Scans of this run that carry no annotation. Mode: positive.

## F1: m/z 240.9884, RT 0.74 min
strong (>30%): 101.950 158.939 158.979 162.969 180.985
medium (5-30%): 102.951 215.125

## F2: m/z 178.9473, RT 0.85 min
strong (>30%): 101.002 108.492 109.492 128.502 176.530

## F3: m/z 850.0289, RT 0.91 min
strong (>30%): 226.951 318.921 339.220 424.819 450.751 607.083 630.840 637.777 643.712 655.990 675.990 807.991
medium (5-30%): 154.086 312.830 330.317 424.893 510.752 544.858 607.785 723.637 785.898

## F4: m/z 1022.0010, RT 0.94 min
strong (>30%): 101.002 137.851 595.717 762.777 943.935 943.993 945.195
medium (5-30%): 355.380 383.157 465.727 598.698 728.567 752.674 857.315 920.788 945.000 949.459

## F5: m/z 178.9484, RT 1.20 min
strong (>30%): 98.987 101.000 101.948 125.000

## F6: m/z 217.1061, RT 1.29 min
strong (>30%): 104.954 134.959 139.050 147.069 158.071 169.919 194.939 195.034
medium (5-30%): 137.968

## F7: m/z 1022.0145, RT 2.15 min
strong (>30%): 434.924 510.850 803.684 943.960 944.012 945.016
medium (5-30%): 498.945 897.651

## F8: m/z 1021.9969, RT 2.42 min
strong (>30%): 614.753 943.994
medium (5-30%): 192.955 593.721 624.806 836.162

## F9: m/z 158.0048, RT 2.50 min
strong (>30%): 101.950 115.968 117.055 124.976 125.970 127.056 128.065 134.978 154.069 156.079
medium (5-30%): 115.906

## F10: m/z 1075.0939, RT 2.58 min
strong (>30%): 149.016 154.096 157.087 482.838 711.742 943.995
medium (5-30%): 428.156 763.601 877.722

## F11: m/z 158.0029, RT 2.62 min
strong (>30%): 106.964 128.063 133.972 134.934 156.083
medium (5-30%): 125.042

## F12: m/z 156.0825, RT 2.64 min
strong (>30%): 97.960 103.051 104.050 120.939 127.078 128.058 129.060 129.076 130.984 133.985 134.043 142.985 154.070 156.080

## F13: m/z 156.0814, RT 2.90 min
strong (>30%): 117.059 127.046 128.061 132.066 145.073 154.060 156.080
medium (5-30%): 97.958 103.052 104.040 115.065 126.995 127.855 129.070 141.137

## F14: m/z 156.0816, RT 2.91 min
strong (>30%): 128.060 130.072 156.080
medium (5-30%): 102.046 103.050 104.056 112.991 113.962 115.966 117.060 117.933 127.049 129.008 129.066 131.050 133.978 140.948 143.853 154.065

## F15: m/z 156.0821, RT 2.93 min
strong (>30%): 128.063 129.063 156.082
medium (5-30%): 102.046 104.048 127.053 133.977 136.971 143.831 145.066 146.060 153.062 154.061
weak (<5%): 127.073

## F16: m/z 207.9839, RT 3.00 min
strong (>30%): 156.974
medium (5-30%): 123.958

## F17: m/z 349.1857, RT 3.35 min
strong (>30%): 159.069 349.181
medium (5-30%): 167.950 186.948 221.918 231.953 278.200 281.062 305.161

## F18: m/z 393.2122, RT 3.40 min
strong (>30%): 265.084 267.929 379.058 393.209
medium (5-30%): 95.080 141.997 162.156 179.969 223.987 272.897 284.301 286.871 359.904 391.213

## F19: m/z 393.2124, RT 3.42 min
strong (>30%): 393.210
medium (5-30%): 96.076 121.029 151.084 206.171 225.996 234.893 237.095 238.046 259.795 265.086 267.031 293.066 297.108 372.303

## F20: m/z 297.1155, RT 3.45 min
strong (>30%): 180.065 191.085 194.073 205.064 211.076 237.094 252.074
medium (5-30%): 152.959 165.065 192.104 193.068 222.064 223.067 239.070 250.935 253.093 257.912 264.076 266.101 267.021
weak (<5%): 195.897

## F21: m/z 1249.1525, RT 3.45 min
strong (>30%): 265.088 297.112 328.153
medium (5-30%): 114.102 123.950 223.097 233.070 237.089 266.091 268.138 285.111 297.066 298.108 323.709 325.358 328.028 329.157 330.157 454.991 700.130 794.194 812.301

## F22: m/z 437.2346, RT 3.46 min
strong (>30%): 437.239
medium (5-30%): 131.973 231.959 258.872 265.083 279.130 293.138 349.172 374.703 375.328 423.224 432.065

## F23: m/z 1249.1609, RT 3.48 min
strong (>30%): 328.156
medium (5-30%): 154.088 209.018 237.096 253.086 253.714 260.938 265.085 265.916 266.088 283.976 297.106 297.132 329.152 329.159 330.167 487.318 663.746 680.214 873.535 955.010 1151.396

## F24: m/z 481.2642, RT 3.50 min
strong (>30%): 481.266
medium (5-30%): 229.890 244.993 289.070 309.926 312.046 314.865 328.850 336.400 349.205

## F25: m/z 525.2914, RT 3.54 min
strong (>30%): 111.084 414.415 525.292
medium (5-30%): 209.056 217.035 220.846 232.948 240.938 266.248 303.793 306.909 306.948 311.870 318.193 335.930 350.087 350.851 403.955 429.838 469.846 506.510

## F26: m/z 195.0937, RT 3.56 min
strong (>30%): 112.993 120.950 138.967 149.094 150.024 156.968 195.095
medium (5-30%): 153.067

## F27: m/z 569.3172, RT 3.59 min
strong (>30%): 228.859 234.927 246.959 247.905 256.856 269.077 273.776 311.192 326.800 338.844 342.849 353.863 377.007 384.854 390.804 479.090 485.182 488.027 502.207 508.825 558.787 565.729

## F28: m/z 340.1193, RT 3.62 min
strong (>30%): 154.103 183.070 188.989 198.037 222.067 236.939 237.081 237.122 239.073 244.884 253.069 254.078 268.062 272.963 273.078 281.050 282.074 292.062 297.095 309.107 325.094 326.101

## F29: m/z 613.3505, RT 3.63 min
strong (>30%): 155.071 211.917 296.031 313.877 327.232 353.964 378.129 393.192 403.008 414.800 446.763 446.869 475.263 482.778 488.897 515.342 571.728
medium (5-30%): 375.058 528.798

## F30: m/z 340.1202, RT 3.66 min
strong (>30%): 254.096 267.071 282.077 295.080 296.081 308.102 309.115 325.095 326.095
medium (5-30%): 222.070 225.050 237.089 240.078 241.099 247.144 267.063 281.038 281.084 283.083 309.084 323.084 324.085

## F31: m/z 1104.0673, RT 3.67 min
strong (>30%): 146.824 183.064 184.069 187.068 520.469 675.939 790.631 806.271 817.022 881.649 916.505 1007.836
medium (5-30%): 646.928 695.808 784.649 861.758 900.703 909.691 943.990 956.180 1034.503 1101.957

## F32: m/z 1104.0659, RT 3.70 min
strong (>30%): 172.032 183.063 184.061 270.994 482.104 490.871 976.616
medium (5-30%): 196.120 759.625 917.994 943.923 944.002 945.012

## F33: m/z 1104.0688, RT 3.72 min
strong (>30%): 107.048 183.064 944.009
medium (5-30%): 107.971 183.198 184.069 259.940 288.918 320.915 534.088 573.929 657.674 781.091 815.680 815.765 818.678 832.201 854.663 909.649 1022.961 1030.071 1058.822

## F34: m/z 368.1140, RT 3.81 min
strong (>30%): 158.011 293.064 321.070
medium (5-30%): 168.053 250.037 250.059 264.060 265.073 294.074 295.227 308.092 311.132 336.095 339.165 346.869

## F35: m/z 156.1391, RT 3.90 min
strong (>30%): 103.898 127.056 128.054 128.069 129.065 130.080 131.053 133.981
medium (5-30%): 142.990

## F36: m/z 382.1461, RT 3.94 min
strong (>30%): 122.069 132.039 142.995 159.946 161.076 172.024 199.139 231.081 243.102 252.096
medium (5-30%): 183.047 264.762 279.892 323.054 331.200

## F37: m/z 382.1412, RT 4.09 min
strong (>30%): 106.062 107.067 118.065 160.081 161.075 177.065 206.128 231.077 232.074 241.123 242.938 278.057 282.957
medium (5-30%): 192.883

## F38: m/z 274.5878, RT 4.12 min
strong (>30%): 119.064 141.049 171.096 182.041 187.002 189.103 190.807 195.034 196.028 215.046 226.145 229.088 231.011 233.057 233.082 242.088 245.070 254.075 272.004 273.009
medium (5-30%): 165.901 263.071

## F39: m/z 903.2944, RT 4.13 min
strong (>30%): 455.155 471.130
medium (5-30%): 276.162 293.983 295.059 300.896 304.866 392.990 406.026 456.156 470.843 472.143 473.131 474.127 475.115 501.992 585.115 588.143 674.997 725.662 790.082 888.060

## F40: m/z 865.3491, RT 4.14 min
strong (>30%): 433.178
medium (5-30%): 146.055 231.111 393.353 412.048 434.180 435.166 455.165 456.149 692.740
weak (<5%): 184.185 232.118 295.217 321.150 364.442 401.296 413.067 457.185 491.523 509.592 515.111 795.058

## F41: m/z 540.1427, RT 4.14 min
strong (>30%): 452.139 455.159 456.163
medium (5-30%): 196.971 210.922 211.087 212.085 256.967 264.053 267.005 321.936 323.799 341.847 375.941 423.491 442.483 450.190 452.655 453.168 457.185 459.004 495.122

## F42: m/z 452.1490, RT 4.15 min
strong (>30%): 168.036 173.081 202.042 211.083 213.099 236.068 245.070 254.081 271.086 339.123 452.146
medium (5-30%): 147.068 211.167 217.097 255.072 258.043 263.078 341.107 379.101 409.922 427.712 433.170

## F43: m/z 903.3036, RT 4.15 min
strong (>30%): 455.155 456.167 471.131 472.135 473.134
medium (5-30%): 317.172 397.668 454.813 455.696 455.769 456.141 467.662 470.015 475.233 511.769 522.018 553.126 676.984 694.984 733.873 774.031 828.135

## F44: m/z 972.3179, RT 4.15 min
strong (>30%): 455.157 456.160
medium (5-30%): 360.890 362.048 420.686 440.446 457.165 473.105 473.170 492.062 518.296 537.280 538.937 541.120 542.274 581.823 617.055 657.036 729.007 741.029 839.538 852.650

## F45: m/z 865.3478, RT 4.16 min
strong (>30%): 433.178 434.179
medium (5-30%): 153.097 397.656 401.790 435.188 455.160 456.163 498.404 500.891
weak (<5%): 172.074 189.103 264.112 288.681 296.795 354.896 367.900 405.164 430.131 455.204 640.036 681.196

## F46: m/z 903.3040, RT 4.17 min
strong (>30%): 455.166 471.133
medium (5-30%): 273.845 281.870 312.046 325.258 345.821 431.520 443.983 454.690 455.119 456.174 471.183 471.772 472.062 472.134 473.120 562.995 604.943 690.092 698.693 820.917

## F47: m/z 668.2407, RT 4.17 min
strong (>30%): 339.119 431.148 452.149 452.654 453.155 455.158 456.170 471.125 474.994 528.948 530.103 612.795
medium (5-30%): 174.093 177.041 190.104 263.081 412.007 434.165 462.164 491.175 606.162 613.056

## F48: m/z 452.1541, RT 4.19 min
strong (>30%): 211.085 330.994 339.105 393.239 434.186
medium (5-30%): 173.088 189.105 193.068 203.181 225.024 236.791 245.065 248.105 328.756 339.133 363.091 367.850 377.305 411.159 426.441 431.143 444.742

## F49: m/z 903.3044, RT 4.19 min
strong (>30%): 455.159 471.133 472.139 473.112
medium (5-30%): 265.161 289.889 350.061 365.077 369.234 418.090 426.240 427.148 449.312 456.154 457.133 457.172 467.128 473.141 556.126 592.093 818.649 898.953

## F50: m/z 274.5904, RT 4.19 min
strong (>30%): 103.054 129.071 145.901 173.057 182.999 184.047 185.007 187.046 189.101 191.124 206.056 223.031 226.065 227.047 233.042 236.066 238.070 243.040 256.113 258.987 268.105 272.999

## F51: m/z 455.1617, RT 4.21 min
strong (>30%): 455.159
medium (5-30%): 211.086 254.075 452.652
weak (<5%): 97.952 132.046 160.008 161.011 190.107 194.049 212.088 213.097 219.072 225.057 227.056 229.091 298.014 332.843 339.119 433.177 450.355 452.157

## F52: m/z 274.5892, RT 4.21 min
strong (>30%): 146.063 147.043 189.101 218.062 222.054 225.020 233.067 236.069 240.079 242.073 243.029 245.083 253.080 254.074 259.034 273.009
medium (5-30%): 148.837 173.047 187.011 215.066 219.058 239.023

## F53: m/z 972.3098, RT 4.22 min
strong (>30%): 455.160 456.162
medium (5-30%): 540.130 541.138
weak (<5%): 253.090 319.338 343.121 347.730 381.367 416.756 419.764 454.257 456.440 457.176 489.116 495.157 538.092 540.070 552.130 561.141 585.116 639.146

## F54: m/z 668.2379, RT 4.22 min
strong (>30%): 452.150 452.650
medium (5-30%): 333.108 339.113 340.118 392.667 433.168 452.444 453.151 454.157 455.159 456.166 489.133
weak (<5%): 245.065 290.103 329.999 337.120 339.139 348.674 452.744 466.208 507.143

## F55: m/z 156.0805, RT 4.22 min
strong (>30%): 104.053 156.082
medium (5-30%): 106.990 146.074
weak (<5%): 119.974

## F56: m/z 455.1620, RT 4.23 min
strong (>30%): 455.159
medium (5-30%): 211.083 452.655
weak (<5%): 160.010 182.060 189.110 191.113 199.088 212.085 213.104 236.064 245.069 254.077 254.085 326.131 327.088 365.081 413.136 433.176 434.188 439.774 452.144

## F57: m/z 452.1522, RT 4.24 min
strong (>30%): 211.082 330.120 452.150
medium (5-30%): 131.031 134.069 148.071 152.128 160.004 169.051 187.062 191.124 194.071 212.095 236.072 254.060 270.104 336.361 340.123 341.130 433.183 437.973 443.149

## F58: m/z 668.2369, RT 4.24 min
strong (>30%): 452.153 452.654
medium (5-30%): 148.078 232.123 254.072 265.093 303.065 309.098 311.084 331.110 366.021 452.042 453.151 454.177 455.157 455.472 456.166 457.143 461.139 489.129 553.113 562.033

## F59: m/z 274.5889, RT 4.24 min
strong (>30%): 128.067 130.021 137.056 146.055 160.040 164.045 183.012 184.048 187.008 189.103 198.067 215.055 217.063 226.059 233.064 240.079 245.011 249.053 254.076 255.088 272.277 273.008

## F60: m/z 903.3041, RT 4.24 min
strong (>30%): 455.155 471.134 473.135
medium (5-30%): 259.061 380.998 391.776 412.723 456.163 464.830 470.097 472.134 474.106 491.111 507.174 534.120 535.128 552.154 619.208 678.208 766.046 804.950 831.014

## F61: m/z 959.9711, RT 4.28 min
strong (>30%): 129.826 187.068 205.072 298.066 333.156 343.125 411.156 427.996 437.798 455.165 456.143 482.048 501.863 532.213 615.775 623.201 667.876 698.893 747.643 788.937 847.306 877.093

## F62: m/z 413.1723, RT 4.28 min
strong (>30%): 120.080 202.087
medium (5-30%): 100.042 101.014 103.054 104.059 107.050 114.009 131.052 131.083 142.078 149.058 156.078 174.091 175.100 184.077 185.010 186.073 201.938 230.073 248.093 249.098

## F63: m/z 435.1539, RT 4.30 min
strong (>30%): 187.079 189.102 190.111 363.087 433.179
medium (5-30%): 109.053 115.055 131.080 135.124 141.022 160.087 173.089 174.086 275.065 288.084 289.079 294.114 347.059 364.094 399.147 406.192 433.407

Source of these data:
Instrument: maXis
This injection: run type: standard; material: natural product library compound MLS001076861; method: Bruker maXis qTOF, positive ESI, C18 reversed phase LC-MS/MS
Data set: NIH Natural Products Library
MassIVE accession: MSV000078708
